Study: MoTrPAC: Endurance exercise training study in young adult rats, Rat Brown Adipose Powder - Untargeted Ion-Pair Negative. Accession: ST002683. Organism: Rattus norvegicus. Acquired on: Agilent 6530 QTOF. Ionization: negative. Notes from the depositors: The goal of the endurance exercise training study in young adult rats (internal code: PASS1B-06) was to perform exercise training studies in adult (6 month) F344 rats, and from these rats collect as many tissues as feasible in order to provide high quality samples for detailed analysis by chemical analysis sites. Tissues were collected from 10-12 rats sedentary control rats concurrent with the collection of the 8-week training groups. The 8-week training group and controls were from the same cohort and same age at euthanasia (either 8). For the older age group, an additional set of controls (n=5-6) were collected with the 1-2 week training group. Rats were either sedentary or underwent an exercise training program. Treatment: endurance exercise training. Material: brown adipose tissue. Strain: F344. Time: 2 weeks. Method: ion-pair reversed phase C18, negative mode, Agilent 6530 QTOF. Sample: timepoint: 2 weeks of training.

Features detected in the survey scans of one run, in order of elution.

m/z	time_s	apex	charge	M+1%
854.057	822	2.9e3	-	-
810.055	822	2.7e3	-	-
824.057	822	2.6e3	-	-
862.058	822	2.5e3	-	-
830.052	822	2.3e3	-	-
582.018	822	2.2e3	-	-
483.005	822	2.2e3	-	-
231.944	823	6.6e3	-	-
777.045	823	5.4e3	-	-
722.046	823	3.7e3	-	-
766.052	823	3.1e3	-	-
798.056	823	2.9e3	-	-
541.001	823	2.8e3	-	-
754.055	823	2.7e3	-	-
626.034	823	2.7e3	-	-
804.048	823	2.6e3	-	-
614.030	823	2.4e3	-	-
507.003	823	2.4e3	-	-
842.066	823	2.2e3	-	-
537.343	824	1.1e4	1	31
742.046	824	4.3e3	-	-
728.041	824	4.1e3	-	-
826.042	824	3.2e3	-	-
776.047	824	3.1e3	-	-
764.043	824	3.0e3	-	-
828.060	824	2.3e3	-	-
623.013	825	3.8e3	-	-
788.052	825	3.4e3	-	-
802.055	825	3.0e3	-	-
812.037	825	2.9e3	-	-
472.252	825	2.5e3	-	-
856.062	825	2.4e3	-	-
636.021	825	2.2e3	-	-
1020.707	826	8.9e3	-	-
621.362	826	4.6e3	-	-
796.496	826	4.6e3	-	-
141.017	826	4.4e3	-	-
782.479	826	3.7e3	1	51
280.159	826	3.6e3	-	-
700.029	826	3.2e3	-	-
786.054	826	2.9e3	-	-
445.302	826	2.9e3	-	-
796.053	826	2.7e3	-	-
62.988	826	2.5e3	-	-
515.009	826	2.3e3	-	-
838.543	827	8.5e3	1	59
515.314	827	5.0e3	-	-
525.344	827	4.3e3	-	-
712.412	828	3.1e3	-	-
840.059	828	2.6e3	-	-
627.017	829	3.5e3	-	-
822.060	829	2.4e3	-	-
521.000	829	2.3e3	-	-
964.269	830	6.0e3	1	38
780.048	830	2.9e3	-	-
986.251	830	2.5e3	-	-
496.305	831	6.5e3	1	39
988.268	831	4.6e3	1	44
767.050	832	2.3e3	-	-
287.122	833	1.0e4	-	-
783.067	833	3.1e3	-	-
514.363	833	3.0e3	-	-
641.010	834	2.5e3	-	-
613.015	834	2.4e3	-	-
569.002	834	2.4e3	-	-
475.284	835	8.5e3	1	29
426.261	835	3.5e3	-	-
538.281	835	3.2e3	-	-
562.278	836	4.5e3	-	-
953.044	836	4.0e3	-	-
472.260	836	2.6e3	-	-
750.049	836	2.3e3	-	-
1175.056	837	2.8e3	-	-
484.277	837	2.8e3	-	-
826.786	838	1.2e4	-	-
498.291	838	7.1e3	-	-
473.220	838	4.5e3	-	-
1167.058	838	2.5e3	-	-
1123.006	841	3.8e3	-	-
467.287	841	3.5e3	-	-
920.241	841	3.4e3	-	-
1147.053	841	2.7e3	-	-
1181.060	841	2.5e3	-	-
1173.056	841	2.4e3	-	-
1081.046	841	2.3e3	-	-
1113.058	841	2.2e3	-	-
1049.049	841	2.2e3	-	-
474.223	841	2.2e3	-	-
911.764	842	1.1e4	-	-
1166.694	842	8.5e3	-	-
471.263	842	5.9e3	-	-
1169.065	842	2.9e3	-	-
1183.061	842	2.7e3	-	-
1079.048	842	2.7e3	-	-
1093.051	842	2.7e3	-	-
1179.062	842	2.6e3	-	-
1171.067	842	2.5e3	-	-
954.047	842	2.5e3	1	75
1193.056	842	2.5e3	-	-
1077.046	842	2.4e3	-	-
